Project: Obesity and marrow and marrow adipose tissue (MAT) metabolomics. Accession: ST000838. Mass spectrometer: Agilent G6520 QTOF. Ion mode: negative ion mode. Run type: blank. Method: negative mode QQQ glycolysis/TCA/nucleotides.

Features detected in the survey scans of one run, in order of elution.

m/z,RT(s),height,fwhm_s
529.292,1254,7.8e2,35
475.840,1254,3.7e2,15
697.354,1255,3.5e2,15
419.208,1256,4.9e2,8
527.276,1256,4.4e2,28
518.850,1256,3.4e2,10
546.315,1257,4.7e2,35
420.222,1257,3.6e2,5
289.103,1257,3.3e2,10
329.091,1259,4.4e2,12
335.903,1262,7.9e2,16
477.261,1262,5.4e2,25
192.023,1262,5.1e2,24
260.920,1262,4.8e2,9
440.873,1264,5.7e2,27
578.819,1264,3.2e2,8
663.336,1265,3.9e2,7
697.349,1266,3.8e2,13
635.359,1267,7.4e2,86
332.920,1268,4.1e2,16
472.250,1269,6.1e2,62
535.811,1269,3.3e2,11
530.326,1270,8.1e2,20
339.034,1270,7.6e2,10
270.900,1270,6.6e2,13
449.292,1270,6.1e2,10
338.900,1270,5.9e2,10
276.935,1271,7.3e2,11
517.283,1271,6.2e2,31
486.251,1271,5.7e2,9
485.270,1271,5.2e2,16
532.320,1271,5.0e2,40
579.331,1271,4.7e2,21
354.857,1271,3.4e2,6
136.936,1272,6.8e2,25
367.889,1272,5.3e2,19
506.301,1272,4.4e2,7
235.922,1272,4.3e2,13
156.944,1272,4.2e2,8
458.222,1272,3.7e2,17
485.263,1273,5.5e2,14
514.293,1273,5.5e2,14
456.829,1273,5.2e2,7
502.267,1273,5.1e2,12
326.018,1273,4.7e2,7
490.804,1273,4.7e2,19
475.267,1273,3.7e2,12
329.095,1273,3.5e2,14
274.052,1274,6.1e2,21
358.159,1274,3.2e2,13
134.895,1275,4.2e2,40
371.869,1276,8.2e2,66
194.906,1276,5.9e2,6
464.266,1276,5.2e2,30
544.308,1276,4.3e2,13
534.811,1277,7.2e2,43
637.335,1277,5.5e2,23
434.300,1277,5.1e2,19
253.217,1277,4.4e2,10
673.344,1277,3.9e2,24
294.991,1277,3.4e2,12
277.144,1278,5.7e2,9
419.217,1278,5.1e2,25
249.114,1278,4.8e2,7
403.001,1278,3.8e2,14
401.202,1278,3.3e2,7
309.099,1279,6.0e2,9
276.932,1279,4.5e2,7
274.056,1280,4.8e2,8
530.321,1282,8.0e2,38
306.075,1282,7.0e2,34
446.236,1283,6.4e2,16
259.922,1283,4.5e2,7
331.101,1283,3.7e2,5
335.905,1284,7.5e2,11
440.873,1284,5.1e2,30
426.026,1285,8.2e2,15
253.022,1285,4.0e2,18
332.141,1285,3.9e2,25
168.989,1286,4.9e2,28
354.855,1286,3.7e2,7
544.301,1286,3.3e2,7
578.813,1286,3.2e2,14
505.290,1287,6.1e2,10
270.903,1287,5.9e2,9
176.046,1287,4.3e2,21
339.034,1288,6.0e2,28
398.864,1289,7.7e2,41
402.995,1289,6.1e2,15
472.247,1289,4.7e2,5
445.240,1289,4.7e2,36
476.845,1290,3.6e2,7
332.916,1291,4.1e2,15
375.184,1291,3.3e2,8
313.908,1292,5.6e2,13
435.279,1292,4.1e2,8
198.957,1293,8.0e2,11
456.834,1293,6.2e2,72
515.281,1295,7.9e2,12
434.293,1295,4.4e2,16
475.843,1295,3.8e2,8
274.882,1295,3.7e2,15
501.269,1296,8.0e2,22
291.087,1296,7.9e2,29
529.292,1296,5.9e2,65
491.264,1296,5.1e2,10
344.998,1296,3.4e2,13
486.258,1297,6.7e2,49
274.053,1298,6.8e2,32
233.062,1298,5.1e2,9
198.955,1299,6.8e2,16
505.289,1299,5.6e2,6
464.272,1299,4.8e2,11
444.864,1299,4.4e2,8
368.883,1299,3.7e2,11
116.072,1300,6.3e2,22
517.288,1300,5.9e2,15
663.345,1300,4.2e2,20
476.841,1300,3.6e2,5
473.265,1301,6.8e2,12
314.904,1301,6.5e2,12
260.920,1301,5.6e2,53
111.010,1301,5.1e2,8
474.257,1301,3.8e2,31
338.898,1302,6.9e2,10
348.872,1302,6.6e2,8
395.869,1302,6.3e2,87
270.899,1302,5.6e2,26
460.239,1302,3.8e2,4
637.345,1302,3.6e2,7
330.918,1303,7.4e2,11
372.867,1303,6.0e2,32
249.114,1304,4.3e2,12
532.309,1304,3.8e2,7
367.890,1305,5.2e2,30
449.293,1305,4.4e2,29
490.805,1305,3.7e2,14
579.328,1305,3.5e2,13
332.141,1305,3.4e2,8
134.895,1306,5.2e2,17
473.270,1309,6.0e2,18
472.250,1309,3.5e2,4
390.251,1309,3.2e2,7
257.928,1311,8.0e2,15
505.278,1311,5.9e2,7
233.058,1311,5.3e2,10
294.891,1312,8.3e2,31
513.292,1312,7.4e2,15
116.071,1312,4.7e2,44
284.266,1313,7.2e2,9
345.089,1313,7.1e2,31
259.921,1313,7.0e2,22
446.241,1313,5.5e2,18
491.267,1313,5.4e2,35
532.318,1313,4.6e2,22
485.275,1313,4.0e2,16
155.946,1314,5.3e2,70
214.915,1314,3.7e2,15
505.283,1315,7.1e2,28
419.221,1315,4.8e2,12
475.280,1315,4.6e2,5
168.989,1315,3.6e2,9
164.836,1316,7.2e2,31
332.916,1316,6.0e2,16
306.078,1316,4.9e2,17
368.884,1316,4.3e2,8
531.303,1320,5.4e2,16
111.009,1320,4.2e2,12
460.232,1320,3.9e2,16
388.133,1320,3.8e2,9
338.900,1321,7.8e2,15
502.265,1321,4.1e2,10
291.089,1322,5.9e2,7
499.282,1323,5.4e2,47
535.810,1324,3.5e2,17
530.324,1325,8.3e2,49
372.869,1325,6.4e2,27
270.899,1325,4.9e2,9
199.804,1327,6.4e2,23
327.018,1327,5.9e2,53
444.867,1327,5.8e2,25
430.836,1328,6.0e2,47
156.946,1328,4.8e2,24
671.337,1328,3.8e2,16
470.258,1329,7.8e2,103
419.214,1329,4.6e2,7
372.974,1329,4.2e2,22
260.922,1329,4.2e2,9
472.254,1329,4.2e2,32
353.859,1329,4.1e2,7
284.268,1330,7.8e2,36
256.235,1330,7.1e2,9
313.910,1330,5.9e2,28
464.267,1330,4.1e2,4
490.801,1331,4.3e2,16
282.252,1331,3.3e2,7
515.284,1332,8.1e2,36
249.974,1332,6.4e2,28
398.863,1332,5.9e2,46
490.282,1333,7.8e2,23
